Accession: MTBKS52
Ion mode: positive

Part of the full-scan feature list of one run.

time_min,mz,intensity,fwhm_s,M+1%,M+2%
3.97,179.067,1.5e1,4,-,-
3.98,111.986,1.9e1,7,-,-
3.98,640.768,1.9e1,3,-,-
3.99,757.212,3.7e1,5,-,-
3.99,177.055,1.6e1,3,-,-
4.00,422.160,3.0e1,2,-,-
4.01,635.297,1.5e1,3,-,-
4.01,117.938,1.3e1,4,-,-
4.01,341.144,1.2e1,4,-,-
4.01,110.021,1.0e1,9,-,-
4.02,640.267,2.4e1,6,-,-
4.02,115.966,1.6e1,6,-,-
4.03,597.163,1.4e1,6,-,-
4.03,186.960,3.4e1,7,-,-
4.03,207.141,2.5e1,3,-,-
4.03,411.196,2.5e1,3,-,-
4.04,432.278,2.7e1,3,-,-
4.04,355.068,1.7e1,3,-,-
4.05,388.048,2.1e1,2,-,-
4.05,127.079,2.0e1,2,-,-
4.05,661.300,1.6e1,4,-,-
4.05,112.015,1.4e1,12,-,-
4.07,310.037,2.0e1,4,-,-
4.07,416.242,1.8e1,4,-,-
4.08,330.551,4.1e1,3,-,-
4.08,900.641,2.7e1,3,-,-
4.08,619.573,1.5e1,2,-,-
4.08,660.091,2.8e1,2,-,-
4.08,593.614,2.7e1,2,-,-
4.12,293.062,4.2e1,4,-,-
4.12,1407.171,3.1e1,2,-,-
4.12,728.206,3.0e1,6,-,-
4.14,431.094,3.4e1,5,-,-
4.14,447.092,2.1e1,4,-,-
4.14,169.052,1.7e1,3,-,-
4.14,111.985,1.3e1,4,-,-
4.14,159.967,1.2e1,4,-,-
4.15,151.043,4.0e1,2,-,-
4.15,471.090,3.3e1,4,-,-
4.15,481.094,2.1e1,4,-,-
4.15,375.133,2.0e1,3,-,-
4.16,773.200,3.2e1,3,-,-
4.16,589.280,1.3e1,2,-,-
4.17,589.604,2.2e1,3,-,-
4.17,903.145,1.2e1,3,-,-
4.17,883.403,1.0e1,3,-,-
4.18,1129.306,5.2e1,3,-,-
4.18,603.106,3.7e1,4,-,-
4.18,331.551,2.1e1,4,-,-
4.18,589.145,1.8e1,3,-,-
4.18,1186.268,1.2e1,3,-,-
4.19,569.168,3.9e1,4,-,-
4.19,665.075,3.0e1,5,-,-
4.19,591.608,2.6e1,3,-,-
4.19,584.112,2.1e1,3,43,-
4.19,463.223,1.1e1,6,-,-
4.19,330.549,3.2e1,5,-,-
4.19,551.140,2.4e1,3,-,-
4.20,620.068,2.1e1,4,-,-
4.21,181.048,4.9e1,4,-,-
4.22,112.959,1.0e1,10,-,-
4.23,577.154,3.0e1,4,-,-
4.23,177.054,1.7e1,4,-,-
4.23,115.969,1.5e1,7,-,-
4.23,114.973,1.3e1,3,-,-
4.24,598.183,3.2e1,4,-,-
4.24,484.220,1.9e1,4,-,-
4.24,607.121,1.3e1,2,-,-
4.25,111.985,1.7e1,2,-,-
4.26,139.988,1.3e1,4,-,-
4.29,145.935,1.1e1,5,-,-
4.30,945.644,2.7e1,3,-,-
4.30,1838.410,1.4e1,3,-,-
4.31,536.229,3.3e1,3,-,-
4.31,594.142,2.3e1,5,-,-
4.31,450.215,1.9e1,3,-,-
4.31,1836.416,1.3e1,3,-,-
4.32,633.115,3.5e1,4,-,-
4.32,518.215,2.5e1,2,-,-
4.32,647.087,1.4e1,3,-,-
4.32,171.992,1.2e1,6,-,-
4.32,528.025,1.0e1,3,-,-
4.33,115.964,1.2e1,8,-,-
4.34,115.968,1.3e1,6,-,-
4.35,169.981,1.5e1,10,-,-
4.36,186.959,3.1e1,8,-,-
4.37,111.987,1.9e1,6,-,-
4.38,737.154,3.7e1,4,-,-
4.38,159.969,1.3e1,5,-,-
4.41,186.963,3.2e1,6,-,-
4.41,518.232,2.9e1,4,-,-
4.41,567.169,1.6e1,4,-,-
4.41,406.058,2.5e1,3,-,-
4.43,840.115,4.4e1,4,-,-
4.43,771.193,3.3e1,4,-,-
4.43,373.243,2.1e1,4,-,-
4.44,1465.300,3.9e1,3,-,-
4.44,663.129,3.6e1,3,-,-
4.44,665.088,2.6e1,4,-,-
4.44,836.189,1.1e1,2,-,-
4.45,819.199,5.0e1,3,-,-
4.45,219.102,4.3e1,3,-,-
4.45,801.195,3.8e1,4,-,-
4.45,1304.270,3.3e1,3,-,-
4.45,785.177,2.9e1,4,-,-
4.45,559.051,2.7e1,3,-,-
4.45,340.063,2.3e1,3,-,-
4.45,803.206,1.5e1,4,-,-
4.45,651.628,1.4e1,3,-,-
4.45,666.074,1.0e1,5,-,-
4.46,112.017,1.6e1,17,-,-
4.47,114.971,1.2e1,5,-,-
4.48,209.083,1.7e1,4,-,-
4.48,112.960,1.3e1,4,-,-
4.48,156.966,1.2e1,9,-,-
4.49,579.172,4.3e1,4,-,-
4.49,593.146,3.0e1,8,-,-
4.49,159.972,1.5e1,3,-,-
4.49,171.996,1.3e1,4,-,-
4.50,186.958,3.7e1,11,-,-
4.50,169.982,1.5e1,7,-,-
4.51,737.081,4.8e1,5,70,-
4.51,736.736,3.6e1,3,44,-
4.52,112.015,1.5e1,4,-,-
4.52,211.098,1.1e1,3,-,-
4.52,611.164,3.6e1,12,-,-
4.52,771.210,3.5e1,4,-,-
4.52,143.961,1.0e1,4,-,-
4.52,158.005,1.0e1,11,-,-
4.52,514.906,1.0e1,3,-,-
4.54,577.160,3.4e1,5,-,-
4.54,374.229,3.0e1,4,-,-
4.54,235.184,1.2e1,2,-,-
4.54,112.021,1.1e1,4,-,-
4.55,596.173,5.2e1,11,37,-
4.55,802.209,2.1e1,6,-,-
4.56,565.160,5.3e1,4,-,-
4.56,682.130,3.4e1,4,-,-
4.57,139.990,1.1e1,9,-,-
4.57,112.954,9.9e0,5,-,-
4.58,496.216,3.0e1,3,-,-
4.58,147.044,1.6e1,3,-,-
4.58,112.962,1.4e1,11,-,-
4.59,111.982,2.6e1,4,-,-
4.60,145.931,1.7e1,3,-,-
4.61,169.976,1.5e1,4,-,-
4.63,112.017,1.6e1,8,-,-
4.63,114.967,1.2e1,4,-,-
4.64,481.225,1.4e1,4,-,-
4.64,145.927,1.0e1,5,-,-
4.65,370.246,2.4e1,3,-,-
4.67,137.061,3.8e1,3,-,-
4.67,1063.373,2.6e1,2,-,-
4.67,468.241,2.4e1,6,-,-
4.67,526.096,1.7e1,4,-,-
4.67,578.159,1.6e1,7,-,-
4.68,193.077,1.0e1,4,-,-
4.68,759.205,3.3e1,4,-,-
4.71,545.197,5.2e1,3,-,-
4.71,303.049,5.2e1,3,-,-
4.71,522.203,2.8e1,4,-,-
4.71,111.987,2.3e1,3,-,-
4.71,154.993,1.2e1,3,-,-
4.72,540.239,3.7e1,4,-,-
4.73,289.992,3.2e1,3,-,-
4.73,145.932,1.1e1,2,-,-
4.74,735.896,1.1e1,3,-,-
4.74,573.188,1.0e1,2,-,-
4.74,371.159,1.0e1,4,-,-
4.75,450.113,5.2e1,3,-,-
4.75,831.243,3.1e1,3,-,-
4.75,698.735,1.3e1,3,-,-
4.75,158.001,1.0e1,4,-,-
4.76,655.192,5.1e1,3,-,-
4.77,699.060,1.1e1,3,-,-
4.78,115.969,1.8e1,6,-,-
4.78,114.972,1.4e1,10,-,-
4.78,100.508,1.3e1,24,-,-
4.79,141.962,4.5e1,5,-,-
4.79,344.251,2.1e1,4,-,-
4.79,182.981,1.4e1,4,-,-
4.79,111.983,2.3e1,10,-,-
4.80,141.960,4.3e1,9,-,-
4.80,110.017,1.4e1,7,-,-
4.81,112.017,2.2e1,11,-,-
4.81,787.219,1.6e1,3,-,-
4.83,593.226,1.2e1,4,-,-
4.85,207.065,2.4e1,3,-,-
4.85,145.937,1.5e1,5,-,-
4.85,111.987,1.4e1,5,-,-
4.85,154.997,1.4e1,6,-,-
4.85,679.093,4.0e1,3,-,-
4.85,758.023,2.0e1,3,-,-
4.85,428.569,1.5e1,2,-,-
4.86,678.096,4.3e1,3,-,-
4.86,428.074,3.6e1,4,-,-
4.86,857.148,3.6e1,3,-,-
4.86,1654.361,2.8e1,3,-,-
4.87,165.058,2.7e1,4,-,-
4.87,1626.385,2.4e1,4,-,-
